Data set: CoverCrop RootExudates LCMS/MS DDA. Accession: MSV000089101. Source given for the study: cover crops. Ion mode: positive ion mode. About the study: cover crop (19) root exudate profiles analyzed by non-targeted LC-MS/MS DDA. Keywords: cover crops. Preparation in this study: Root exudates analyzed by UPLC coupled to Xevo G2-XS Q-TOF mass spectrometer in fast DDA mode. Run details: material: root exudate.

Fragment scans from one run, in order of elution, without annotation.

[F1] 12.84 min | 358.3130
81.0723 259
117.0576 215
134.0948 164
134.1070 241
148.1196 155
157.1006 181
161.1324 414
164.0528 155
172.0713 164
186.0574 215
209.1641 172
233.1668 474
261.1609 172
261.1797 207
265.0650 172
273.2308 483
313.2875 155
343.1664 215
358.3116 999

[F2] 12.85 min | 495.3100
131.0700 422
133.0829 866
133.0969 910
149.0074 400
151.0766 466
163.1183 644
168.1013 599
177.1140 400
181.0957 888
203.1431 489
207.0622 400
211.2100 999
213.1321 444
263.1064 688
311.1062 510
321.0438 777
323.1763 444
357.2153 510
379.2682 444
393.2809 622
395.2401 444
414.2849 489
415.3313 933
430.9452 400
477.3991 910
481.5270 666

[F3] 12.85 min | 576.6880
123.1156 372
179.1876 353
199.9833 353
219.1221 411
240.8596 353
249.9046 509
281.0478 470
282.2836 372
286.1606 411
301.1698 490
311.2584 646
316.2434 411
349.1910 392
386.7711 372
416.3287 392
424.2191 392
452.1985 685
471.3042 548
473.4072 392
491.3636 353
494.9597 392
519.1541 353
536.4208 431
543.1680 685
551.1333 999
566.4189 470

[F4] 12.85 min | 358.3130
73.0476 260
87.0283 635
107.0866 433
109.1081 346
114.0505 289
116.0581 260
137.1023 260
175.0507 260
185.1346 375
215.0930 346
215.1375 260
216.1822 274
222.8662 404
229.0307 404
238.1257 520
242.2010 289
245.0415 375
249.1243 289
254.9801 592
260.2025 260
265.1920 260
267.0924 260
274.1152 260
300.1191 289
319.2351 289
341.2847 707
343.2414 346
358.3127 999

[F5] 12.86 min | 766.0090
97.0658 15
117.0901 10
133.0874 11
247.1745 11
290.1915 13
333.2839 15
365.1724 17
387.1162 10
401.2640 23
412.9017 11
423.2125 14
428.1497 25
431.1158 14
446.2133 14
491.0910 10
513.2534 23
516.4359 11
553.9554 11
585.1530 15
598.4346 22
620.4142 19
620.9188 11
624.7297 21
642.4125 19
660.0929 11
706.5752 12
723.9395 12
766.0173 999

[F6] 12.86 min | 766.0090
59.0512 12
115.0735 11
118.0496 11
166.1257 10
177.1086 9
185.1359 10
271.2845 10
423.2639 14
454.2702 10
482.8682 10
495.9350 11
505.3428 10
513.9127 10
534.2259 13
566.3781 15
571.3224 12
618.8530 16
620.3901 22
620.4233 10
620.9051 45
620.9360 36
642.9103 10
664.4493 23
720.9675 10
732.9238 13
733.4008 11
763.0727 12
766.0167 999

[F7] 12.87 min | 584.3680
80.0537 59
83.0901 53
89.0595 293
102.0680 95
124.0786 51
133.0845 136
133.0915 208
135.1078 51
143.0402 74
177.1137 150
187.1586 46
220.1369 44
221.1377 44
240.1935 70
252.1642 42
265.1710 44
314.2094 63
370.0668 51
401.1712 46
439.3661 48
458.2884 53
490.4745 93
539.1699 44
540.4604 122
544.4346 70
555.3795 263
567.4794 55
584.3713 999

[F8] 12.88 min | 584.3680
87.0428 395
89.0574 449
89.0653 288
102.0662 256
103.0760 235
122.0957 267
131.0819 406
133.0843 999
133.0919 724
136.0725 224
152.0898 320
155.0999 278
161.0564 288
177.1135 406
199.1275 299
218.1504 288
265.1620 919
283.1838 652
284.1797 246
366.2285 278
371.2289 355
426.2945 310
460.3073 299
472.8492 342
543.4725 438
554.3652 459
554.8729 472
554.8932 718

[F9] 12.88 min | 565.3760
89.0570 259
89.0645 567
90.0670 298
122.0605 240
133.0861 826
144.0785 732
144.0865 713
167.1045 240
177.1220 298
198.0485 375
216.0749 375
237.0301 240
245.0702 269
275.2128 519
314.2011 288
377.2146 355
388.7355 624
402.7546 999
422.2309 240
422.2556 317
423.2225 259
425.3793 394
425.4054 916
431.0770 259
438.3300 250
439.7805 519
499.3622 403
547.3553 298

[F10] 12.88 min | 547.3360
105.0717 396
117.0929 452
185.1318 452
187.1070 358
203.1087 339
205.0357 339
242.8545 377
243.1433 697
246.1124 339
256.1396 377
287.1305 358
294.0418 339
301.1372 434
312.1494 377
386.0753 377
402.8923 999
411.8672 509
417.0302 377
481.1450 509
485.1046 452
486.2088 565
487.2993 339
502.3239 339
505.3549 509
507.2785 377
529.3759 339
541.2257 377

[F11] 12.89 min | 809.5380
174.0172 15
185.1141 15
200.0937 18
265.1454 14
297.2430 18
381.3291 18
449.2932 22
550.8098 14
554.8715 15
576.3765 14
576.8789 15
585.4036 14
607.4445 19
634.4431 22
667.1486 15
670.4646 18
759.4648 15
772.4313 22
790.7584 15
809.5377 999

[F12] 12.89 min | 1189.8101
287.6842 25
630.8845 29
779.2020 25
830.3035 45
947.5412 61
1084.6577 63
1162.2352 34
1189.7966 999

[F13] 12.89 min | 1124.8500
133.0909 97
177.1077 38
221.1377 38
259.9847 36
341.3430 50
387.2966 40
397.2436 54
442.2628 36
469.3145 62
485.2931 36
566.4159 40
576.3784 66
598.2634 38
670.9697 42
738.4402 42
739.9188 40
771.7971 42
830.3417 78
855.5042 40
971.1035 48
997.1525 89
1039.9635 60
1040.9392 72
1107.7892 52
1107.8110 177
1108.7889 76
1117.0990 40
1124.8579 999

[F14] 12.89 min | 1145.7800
325.1969 202
371.1154 202
521.1424 225
554.3657 270
706.7825 236
825.1992 270
841.7619 337
857.5384 258
954.5006 258
1008.9362 393
1026.2496 202
1056.9587 202
1061.3040 999
1062.2090 236
1063.9703 236

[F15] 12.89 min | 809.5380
169.0948 21
233.1763 12
238.1808 12
265.9662 16
323.2800 15
341.2456 12
389.2132 13
502.8926 12
511.5061 13
532.8541 14
546.3884 14
551.8221 21
576.8895 15
610.0847 21
621.4797 13
669.4866 17
670.4463 15
675.5173 15
694.0655 13
697.4192 13
751.5261 15
754.0959 13
765.5100 13
767.5247 13
776.5541 13
782.4592 14
802.2242 14
809.5437 999

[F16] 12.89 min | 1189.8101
619.9464 204
678.4763 204
709.1327 214
796.9808 183
828.5611 214
887.9431 999
1104.8082 336
1104.8817 275
1145.2490 275
1166.6019 183

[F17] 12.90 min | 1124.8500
85.0965 49
87.0419 57
117.0930 66
131.0756 61
155.1798 57
300.8440 71
341.3365 69
385.3712 49
455.3435 61
529.3305 57
560.3860 49
573.1433 59
576.3817 59
710.0301 61
725.6680 74
753.8947 54
767.4761 52
793.5145 61
855.5146 52
936.7160 52
937.6433 57
1039.7081 52
1040.8496 111
1080.5688 116
1087.6108 59
1107.8036 98
1109.8048 59
1124.8640 999

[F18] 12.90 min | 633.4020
291.1946 207
316.1194 149
404.8804 166
426.7733 155
468.2956 155
526.4064 253
532.8596 379
540.5311 132
548.0776 190
565.4301 161
576.3821 999
576.8915 184
598.8901 144

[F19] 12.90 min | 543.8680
83.0851 270
89.0619 343
99.1220 270
110.0956 250
113.1309 208
117.0917 208
133.0880 999
134.0884 229
158.0762 229
177.1136 208
254.9647 208
261.0511 687
288.0974 479
371.2210 208
417.1038 208
422.2542 208
427.0446 260
459.3000 229
472.3540 208
503.3365 229
516.3600 208
527.3356 416
540.1365 198

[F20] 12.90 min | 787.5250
175.1348 10
233.1660 6
271.2525 7
289.2018 6
339.1592 7
342.3438 5
391.0837 9
393.0979 5
403.2634 5
405.2799 6
417.7641 9
512.3511 6
545.3572 6
554.3768 6
573.3421 8
577.4858 6
610.7959 10
634.2437 7
635.5059 13
639.3527 6
662.3232 19
686.9705 11
710.4229 7
712.5635 11
720.4976 6
731.6122 6
743.5306 15
787.5298 999

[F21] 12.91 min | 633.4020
107.9688 488
155.0870 604
193.1185 442
279.1650 744
364.0992 511
413.4784 534
422.3068 465
422.3994 883
477.2780 581
532.3614 790
554.8635 558
576.3815 999
576.8768 883
577.3994 465
588.2407 697
591.4500 465
622.5958 721
630.9869 511

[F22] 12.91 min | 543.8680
89.0585 378
89.0643 281
131.0668 283
133.0574 310
144.0775 999
155.1803 432
158.0798 648
186.1211 419
199.0980 338
217.1017 283
368.3300 310
372.2284 526
375.1959 567
377.2108 891
406.2767 283
424.2226 283
431.2524 472
446.2191 324
475.2958 310
482.2766 283
483.3690 324
494.3271 338
498.3019 378
499.2328 378
503.3141 324
528.3102 378
535.4080 338

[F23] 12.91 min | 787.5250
117.0880 17
145.1042 9
213.1687 10
227.2400 7
291.2150 7
303.1301 11
311.1485 7
345.3098 11
349.2707 7
359.1159 7
395.2552 11
433.2657 7
441.2090 7
460.3847 8
477.3336 8
489.3209 9
494.1759 7
540.0034 7
540.6936 9
555.3660 11
586.3824 8
633.9327 14
636.5212 10
664.9442 12
671.4637 11
725.9614 12
735.9875 10
787.5291 999

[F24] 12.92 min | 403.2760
83.0838 272
104.9947 375
112.1166 272
119.0789 297
124.1588 285
133.1028 310
161.0382 931
172.1351 310
173.1424 999
175.0498 323
175.0573 517
175.0663 582
189.0697 439
193.1050 504
195.0878 285
205.1078 517
217.1104 931
218.1163 362
235.1505 414
287.1623 349
289.1926 336
307.1180 336
318.0607 323
322.1641 323
348.2544 854
363.2568 310
386.1926 595
389.2148 453

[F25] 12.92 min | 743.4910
100.1102 8
109.0964 7
117.0921 8
175.1298 21
221.8015 8
228.1311 11
362.0795 6
381.3163 7
388.1724 6
415.2136 9
437.6966 25
460.7655 12
481.8041 11
512.4042 8
532.3614 7
539.1311 7
543.4651 6
555.3642 7
555.3816 7
590.2745 7
624.0968 13
624.2266 9
638.0262 7
665.2213 8
716.4331 7
725.5242 7
726.9793 8
743.4995 999

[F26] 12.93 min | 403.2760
83.0814 623
107.0639 770
115.0596 999
133.1042 573
135.1219 377
138.9979 590
140.1542 737
149.0476 721
167.0570 459
175.0579 688
175.1543 426
181.0695 377
185.1326 426
203.0929 966
204.0907 672
219.2131 786
231.1239 950
242.1265 393
245.1315 803
255.2209 426
273.2655 557
301.1971 524
319.2268 491
321.2350 393
322.1526 475
370.1944 639
386.2985 393
387.4419 672

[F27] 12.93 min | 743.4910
104.1092 9
115.0795 12
117.1042 5
177.1158 7
397.2232 9
446.9585 12
459.1943 10
499.3340 5
532.3467 9
545.1734 10
554.8057 8
613.1644 6
630.8229 5
670.4586 6
716.4745 7
734.3969 7
743.4970 999

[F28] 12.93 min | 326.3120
77.0401 529
88.0773 911
102.0918 999
107.0924 558
122.0871 588
123.0830 382
124.1217 764
130.1238 602
175.1156 353
183.0979 382
199.8587 529
214.0820 602
219.1151 308
224.1808 573
226.0674 397
240.1389 353
243.2056 308
243.2586 323
251.0916 705
256.2594 367
266.1129 382
281.0944 426
284.2986 397
285.1010 588
286.1065 323
297.0704 501
308.2939 455
310.1554 323

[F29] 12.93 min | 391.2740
79.0532 218
81.0736 187
123.1276 335
137.0649 296
149.0218 320
149.0350 576
149.0447 999
150.0418 304
159.1174 359
163.0542 904
164.0546 187
167.0531 312
167.0627 187
175.1523 561
177.0759 491
191.0762 632
191.0954 195
197.1012 203
205.0899 304
231.2135 187
261.1027 335
275.0866 234
310.1161 195
317.2253 234
337.2896 218
341.3110 359
374.3069 255
375.3057 234

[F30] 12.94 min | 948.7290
89.0644 14
113.1316 13
115.0764 14
133.0899 38
135.1026 14
161.1176 25
177.1109 26
177.1231 19
219.1221 21
261.1212 18
297.3146 15
309.2036 30
341.3437 31
518.7409 12
529.3282 18
562.4603 13
571.3323 15
587.4740 12
600.8332 28
670.4785 28
693.5472 13
826.6353 12
862.5589 13
866.3829 12
931.6619 19
931.7011 148
932.6968 93
948.7219 999

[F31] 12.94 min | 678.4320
117.0864 308
117.1001 292
133.0950 723
135.0430 369
159.1367 615
173.1184 369
175.1413 492
195.1431 384
217.0862 308
220.1901 430
233.1742 415
234.1774 338
273.2088 369
280.2741 338
324.2421 323
335.2214 446
407.3152 400
413.2744 369
465.3533 999
494.0384 338
503.0787 308
505.1907 354
524.9968 308
560.7652 369
580.4629 338
634.4583 338
653.0867 400
660.4276 308

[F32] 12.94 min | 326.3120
88.0777 376
102.0918 614
104.9933 183
116.0530 174
119.0908 192
121.1020 165
130.1199 165
154.1585 192
158.1517 357
164.9310 165
198.0526 431
199.1374 165
212.0438 165
239.1048 211
241.0589 202
254.1057 266
254.1700 257
255.1034 180
255.1122 159
256.2549 275
256.2814 504
267.0009 165
268.2106 238
271.0331 586
285.1076 999
285.1483 321
297.1561 165
310.1832 211

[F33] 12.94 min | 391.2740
87.0366 610
105.0355 431
109.0976 449
117.0738 395
119.0859 701
119.0922 794
123.1243 449
149.0240 503
149.0314 610
151.0496 395
153.0454 898
161.0170 664
162.0461 999
163.0597 395
165.1746 719
177.0683 916
191.0913 701
191.1838 736
192.1026 593
195.0825 413
229.1990 449
231.2187 575
233.1236 646
259.1213 557
282.2034 413
321.2331 413
374.2611 449
374.2770 449

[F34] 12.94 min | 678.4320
57.0312 155
98.0697 217
102.0989 139
115.0713 139
117.0927 519
117.0975 254
145.0825 139
155.0905 139
157.1237 155
175.1309 147
175.1407 511
291.2064 372
291.2280 999
317.9639 279
349.2707 225
365.1915 147
377.2677 155
395.2724 248
418.2278 186
466.3813 333
489.1289 147
498.2601 186
534.3604 147
603.4000 155
636.0641 155
644.4883 147
660.6608 201
672.1296 194

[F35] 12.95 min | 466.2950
81.0693 227
85.1070 295
89.0600 295
91.0577 692
102.0682 272
133.0919 272
153.0681 238
157.0819 340
168.1745 272
178.1152 227
179.1447 238
184.1653 261
205.0471 250
265.1395 272
299.0594 227
335.2755 306
379.2964 363
385.1758 510
422.2922 261
425.2115 760
425.2317 216
425.2516 261
425.2715 805
425.2932 999
426.2739 476
426.2947 533
427.2996 227
439.2503 681

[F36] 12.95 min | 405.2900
96.0863 270
97.0987 331
121.1029 294
135.1203 331
150.0565 441
151.0568 270
159.1283 564
163.0628 999
165.0694 257
168.0589 331
173.1313 319
177.1665 307
179.1795 282
191.0895 540
205.1095 392
209.1418 319
256.7333 282
275.1740 319
276.2659 307
279.1235 331
289.1974 343
293.1101 294
355.3539 368
359.0910 343
365.0487 307
387.2929 294
388.3083 748
390.2338 356

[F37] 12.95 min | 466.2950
89.0583 142
100.1105 142
109.0964 142
131.0868 425
133.0851 142
158.0624 142
168.1797 163
189.1198 213
210.0839 128
223.1015 135
240.1457 149
258.1252 213
267.2850 156
289.2572 128
297.0338 128
327.0925 149
384.2576 128
422.2363 170
425.2066 135
425.2173 229
425.2394 142
425.2945 999
425.3289 206
425.3485 149
426.2815 269
427.2737 142
427.2927 156
448.4677 156

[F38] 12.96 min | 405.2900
107.9627 364
135.1136 294
137.1338 517
138.9511 282
143.0842 317
149.0301 505
151.1529 505
151.1757 400
163.0587 517
165.0756 306
167.0546 999
175.1228 270
177.0780 447
193.1304 294
199.1657 729
213.1323 576
217.1869 294
217.2062 270
249.1749 423
249.2220 282
315.3080 564
325.2975 294
346.1571 834
347.1783 505
360.3317 376
364.2907 846
364.3617 552
391.2203 306

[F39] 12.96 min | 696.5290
95.0847 48
157.1016 31
181.1279 30
193.1968 31
238.1739 30
246.2513 39
250.2624 30
262.2546 999
263.2581 355
272.2630 127
298.2180 49
348.2969 61
442.3064 43
442.3247 69
504.4714 40
504.4952 69
505.4735 35
516.4644 270
516.4807 629
516.5059 85
517.4743 140
517.4946 54
518.4772 71
518.5003 85
518.5217 35
519.4948 160
534.4927 297
626.6480 105

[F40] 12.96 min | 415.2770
83.0777 351
95.0873 553
137.0659 405
137.1360 473
161.0492 446
161.1375 338
164.0654 500
175.0624 365
176.0634 351
188.0840 891
189.0753 999
191.0969 513
217.1093 297
243.1335 553
255.2046 419
271.1523 378
273.2127 392
277.1149 486
311.1786 311
313.2092 405
342.2473 324
361.2055 446
365.3285 446
367.3550 594
375.2579 607
375.2706 554
398.2855 353
408.0647 419

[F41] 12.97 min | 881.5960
422.3692 22
475.0475 17
479.8322 30
481.3363 17
486.1151 17
542.3521 22
590.3182 24
603.6821 17
606.8812 26
625.2665 17
645.4078 21
654.2030 17
666.3145 20
690.8472 20
798.5126 18
801.1295 17
808.9160 31
823.7751 28
840.9055 17
841.9659 17
847.4974 20
864.6672 17
864.7697 21
875.4841 17
881.6010 999

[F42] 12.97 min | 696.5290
116.0901 43
133.0958 27
137.1431 22
245.2326 38
247.2466 23
250.2533 44
262.2549 999
263.2561 162
263.2722 23
272.2616 88
273.2564 39
280.2708 26
346.8389 30
348.3073 27
504.4703 37
504.4863 125
516.4853 699
517.4835 236
518.4880 52
518.5067 42
534.4816 104
534.5052 75
535.4888 39

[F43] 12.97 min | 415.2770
67.0595 267
77.0367 290
109.1076 302
122.0318 279
161.1307 290
161.1389 267
165.0820 604
175.0692 395
178.1247 337
184.1301 290
191.0608 372
195.0783 279
197.1407 511
202.1768 290
205.1604 476
217.1099 558
257.1488 314
271.2044 511
273.0620 593
275.2684 383
287.1938 372
309.2646 581
342.2504 488
359.2845 383
365.3137 644
375.2754 999
397.2954 476
398.3170 290

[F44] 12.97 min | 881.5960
96.9213 11
113.0233 9
116.0787 13
176.0225 22
212.1038 21
235.9066 9
374.1139 35
463.2771 9
495.3056 10
709.4787 18
712.5058 14
718.8010 30
719.5041 9
736.5584 10
737.5615 11
738.5461 13
751.4217 17
762.1871 13
766.3171 10
794.5327 10
799.9449 16
808.3050 11
811.5303 13
826.0381 9
846.6151 23
861.0039 14
864.8250 22
881.5956 999

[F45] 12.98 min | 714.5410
95.0836 42
121.1118 88
208.0290 32
217.2050 140
233.2318 45
237.2198 29
245.2180 39
245.2292 52
262.2530 999
263.2578 111
265.2780 41
272.2560 89
316.0080 54
388.3211 30
504.4779 125
516.4775 791
517.4786 59
517.5015 293
518.4899 54
518.5057 95
534.4877 622
534.5078 242
535.4813 93
535.4959 105
689.3751 37
696.5462 135
697.5165 52
697.5410 83

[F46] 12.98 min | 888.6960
85.0991 27
89.0554 26
89.0625 29
97.1041 21
101.0984 40
133.0835 43
224.1583 22
229.1191 23
253.1538 24
265.1675 21
310.2011 29
341.3337 21
342.3597 30
373.2500 22
382.9335 74
385.3679 22
573.1712 50
628.0658 66
687.0369 22
776.4939 55
812.1467 23
821.5873 56
821.6026 25
843.6430 80
844.6196 35
845.6512 28
860.5712 24
888.6990 999

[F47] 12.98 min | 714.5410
91.0614 29
128.0482 50
224.7596 91
232.1375 51
233.2302 72
245.2333 107
262.2547 629
263.2506 80
272.2566 126
280.2605 44
288.2419 29
301.0784 36
359.9359 39
504.4845 105
516.4813 999
517.4818 316
517.5055 101
518.4968 100
518.5104 33
519.4870 48
534.4884 691
534.5196 62
535.5009 252
536.4832 33
677.4621 55
696.5413 217
697.5382 190
709.3267 38

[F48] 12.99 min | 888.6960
91.0405 25
108.0599 36
125.0963 23
133.0769 26
133.0904 26
133.0966 25
178.1209 30
186.1232 23
290.0716 24
385.3607 32
431.9340 39
491.2352 23
498.3685 24
565.3633 39
622.9357 22
635.8324 37
737.5457 32
753.5054 23
771.4951 24
797.5555 24
843.5108 33
844.6517 22
848.9713 29
860.5740 36
880.0889 25
888.7015 999

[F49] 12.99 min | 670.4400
308.1835 999

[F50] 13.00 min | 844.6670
117.0877 27
117.1025 56
177.1679 23
250.1803 29
341.3293 21
351.2159 22
361.2300 27
386.3713 42
397.2481 44
421.2276 35
429.2973 23
435.3475 26
497.0614 49
525.3936 46
547.3364 27
576.1698 27
580.3752 39
589.4174 30
657.5095 27
700.5279 44
777.5548 42
778.5673 72
794.5110 23
797.5504 25
799.6191 147
800.6205 49
816.0446 28
844.6735 999

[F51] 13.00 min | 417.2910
121.1077 297
131.0914 999
147.0934 237
149.1471 425
151.0243 326
161.0447 583
162.1334 474
189.0771 836
203.0935 455
205.1047 237
219.1223 455
231.0610 257
236.1806 307
239.1728 277
250.0681 237
263.2414 366
287.1767 415
315.2193 297
329.2275 287
333.1425 395
344.1686 346
365.3211 267
367.3296 247
367.3451 247
377.2469 257
377.3065 514
386.8959 267
399.2307 376
